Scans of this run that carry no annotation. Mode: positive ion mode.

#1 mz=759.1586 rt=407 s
Big peaks | 184.0728
Mid-size peaks | 185.0760

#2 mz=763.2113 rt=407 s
Big peaks | 184.0733
Mid-size peaks | 185.0764 186.0776 385.2718 386.2774
Small peaks | 378.2755 379.2794 622.5225

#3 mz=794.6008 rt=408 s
Big peaks | 653.5385 794.5909
Mid-size peaks | 184.0734
Small peaks | 651.5317 652.5360

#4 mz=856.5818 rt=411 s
Big peaks | 856.5745
Mid-size peaks | 673.5125 797.5036
Small peaks | 184.0742 627.5327 628.5323 651.5276 768.5323 768.5572 769.5518 798.5997

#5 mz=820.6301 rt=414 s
Big peaks | 184.0729 651.5289 679.5513 811.5988 812.6014
Mid-size peaks | 810.5964 813.6080
Small peaks | 185.0787 635.5928 677.5468 678.5577 762.5905

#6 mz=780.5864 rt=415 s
Big peaks | 780.5803
Mid-size peaks | 184.0739 639.5325
Small peaks | 355.3187

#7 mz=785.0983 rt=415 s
Big peaks | 184.0726
Mid-size peaks | 185.0801
Small peaks | 86.0977 760.5654 761.5972 768.5345 783.5817

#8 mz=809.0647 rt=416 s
Big peaks | 184.0733
Mid-size peaks | 625.5138 749.5015 750.5060
Small peaks | 185.0746 626.5225 786.5839 791.6374

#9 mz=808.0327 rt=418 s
Big peaks | 184.0733
Mid-size peaks | 185.0760 625.5129 749.5072 786.5911 787.6023 788.5944

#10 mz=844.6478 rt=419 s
Big peaks | 786.5942
Mid-size peaks | 184.0730 844.6453

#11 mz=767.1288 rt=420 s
Big peaks | 627.5303
Mid-size peaks | 184.0747 626.5164
Small peaks | 341.3051 625.5148 628.5484

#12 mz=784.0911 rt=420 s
Big peaks | 184.0739
Mid-size peaks | 628.5326
Small peaks | 185.0771 629.5376

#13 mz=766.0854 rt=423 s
Big peaks | 625.5157
Mid-size peaks | 184.0738 388.2922 603.5313 624.5167 723.4935
Small peaks | 378.2744 387.2901 389.2948 604.5287 627.5353

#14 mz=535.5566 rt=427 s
Big peaks | 264.2693 265.2725
Mid-size peaks | 282.2804 283.2834 517.5174
Small peaks | 252.2683 253.2723 505.5202

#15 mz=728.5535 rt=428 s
Big peaks | 728.5521
Mid-size peaks | 337.2737 339.2881 390.2790 587.5370
Small peaks | 245.2277 294.3087 307.2963 364.2785 365.3074 392.2909 455.3423 460.2714 462.2881 551.5014 603.5278 710.5425

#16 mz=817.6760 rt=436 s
Big peaks | 817.6730
Mid-size peaks | 184.0733 759.6309
Small peaks | 465.3441 758.5060 759.5717

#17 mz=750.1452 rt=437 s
Big peaks | 184.0744
Mid-size peaks | 185.0763 186.0771 359.2525 364.2644 387.2671 390.2782 392.2986 580.5330 609.5847 679.5104 707.4895
Small peaks | 187.0824 580.5662 607.5587 608.5507 609.5034 609.5293

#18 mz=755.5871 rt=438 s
Big peaks | 614.5518
Mid-size peaks | 361.2724 362.2753 363.2784 364.2817 392.2899 393.2939 394.2956 395.2984 613.5473
Small peaks | 612.5355 737.5548

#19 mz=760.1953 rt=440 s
Big peaks | 184.0735
Small peaks | 185.0768

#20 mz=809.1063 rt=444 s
Big peaks | 184.0730
Mid-size peaks | 185.0755 625.5715 749.5588 788.6094 789.6199 790.6462 791.6506
Small peaks | 186.0797 506.3539 624.5045 626.5816 627.5245 628.5449 655.5714 668.5660 749.5079 750.5296 750.5645 800.0151 800.5064

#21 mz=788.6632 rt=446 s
Big peaks | 184.0728
Mid-size peaks | 125.0003 786.0950
Small peaks | 86.0982 184.8576 184.9630 185.0674 185.1684 524.3684

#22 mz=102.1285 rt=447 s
Big peaks | 102.1296
Mid-size peaks | 60.0486 60.0846
Small peaks | 58.0679

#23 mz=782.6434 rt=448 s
Big peaks | 184.0729 764.6312
Mid-size peaks | 262.2521 584.5732 602.5806 641.5659
Small peaks | 620.5952 723.4855

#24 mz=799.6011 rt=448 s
Big peaks | 184.0732
Mid-size peaks | 658.5765 788.6111
Small peaks | 627.5341 751.5158 781.6522 789.6107

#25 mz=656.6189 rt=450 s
Big peaks | 638.6023 656.6126
Mid-size peaks | 282.2793 620.5946
Small peaks | 264.2685 300.2907

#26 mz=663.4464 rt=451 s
Big peaks | 663.4472
Mid-size peaks | 439.2031 495.2634 551.3248 607.3851
Small peaks | 327.0783 383.1382

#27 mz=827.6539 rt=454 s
Big peaks | 827.6540
Mid-size peaks | 644.5914 768.5842
Small peaks | 184.0739 768.4977

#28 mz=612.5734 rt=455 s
Big peaks | 577.5074
Mid-size peaks | 313.2736 314.2766 315.2784 337.2736 338.2758 339.2798
Small peaks | 594.5801 595.5148

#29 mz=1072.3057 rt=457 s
Big peaks | 1072.2997
Mid-size peaks | 355.0698 371.1006 429.0875 445.1181 1037.2650
Small peaks | 221.0838 223.0647 266.9973 281.0499 297.0840 341.0160 415.0336 503.1053 519.1381 577.1252 663.4495 664.4555 665.4579 681.4800 682.4888

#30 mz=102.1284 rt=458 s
Big peaks | 102.1303
Mid-size peaks | 60.0484 60.0849
Small peaks | 58.0690 74.0995

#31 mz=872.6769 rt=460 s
Big peaks | 814.6275
Mid-size peaks | 184.0744 872.6793

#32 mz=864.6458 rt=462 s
Big peaks | 864.6398
Mid-size peaks | 184.0735 806.5584

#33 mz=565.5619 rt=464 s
Big peaks | 565.5569
Mid-size peaks | 184.0763 281.2888 282.2787 310.3120
Small peaks | 299.3034 309.3172 309.3448 327.3387 548.3677

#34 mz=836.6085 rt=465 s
Big peaks | 653.6002 777.5898
Mid-size peaks | 184.0746 776.5880
Small peaks | 651.5359 652.5941 672.6382

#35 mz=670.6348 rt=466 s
Big peaks | 652.6205 670.6278
Mid-size peaks | 634.6113
Small peaks | 264.2670 282.2796 300.2899 551.5085

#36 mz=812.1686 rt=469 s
Big peaks | 184.0739
Mid-size peaks | 627.5344 631.6243 751.5729 752.5807 787.6638 788.6693 793.6639 794.6679 809.6444 810.6485 812.1570
Small peaks | 185.0772 626.5833 628.5846 652.5931 671.5817 750.5740 776.5754 777.6002 789.6724

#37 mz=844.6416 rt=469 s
Big peaks | 844.6427
Mid-size peaks | 197.0809 786.5943
Small peaks | 135.1183 184.0735 237.1132 659.5857 659.6063 791.5826 793.6021 793.6288 809.5873 809.6199 827.6339

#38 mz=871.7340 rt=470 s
Big peaks | 813.6793
Mid-size peaks | 184.0734 871.7307

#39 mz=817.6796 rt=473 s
Big peaks | 817.6766
Mid-size peaks | 184.0736 655.6395
Small peaks | 185.0764 186.0782 636.6254 637.6278 654.6375 799.6685

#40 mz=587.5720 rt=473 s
Big peaks | 552.5038
Mid-size peaks | 313.2743 314.2773
Small peaks | 570.5149

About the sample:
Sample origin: Mus musculus
Enos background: +/+
Health: diabetic
Genotype: db/db
Material: kidney
Data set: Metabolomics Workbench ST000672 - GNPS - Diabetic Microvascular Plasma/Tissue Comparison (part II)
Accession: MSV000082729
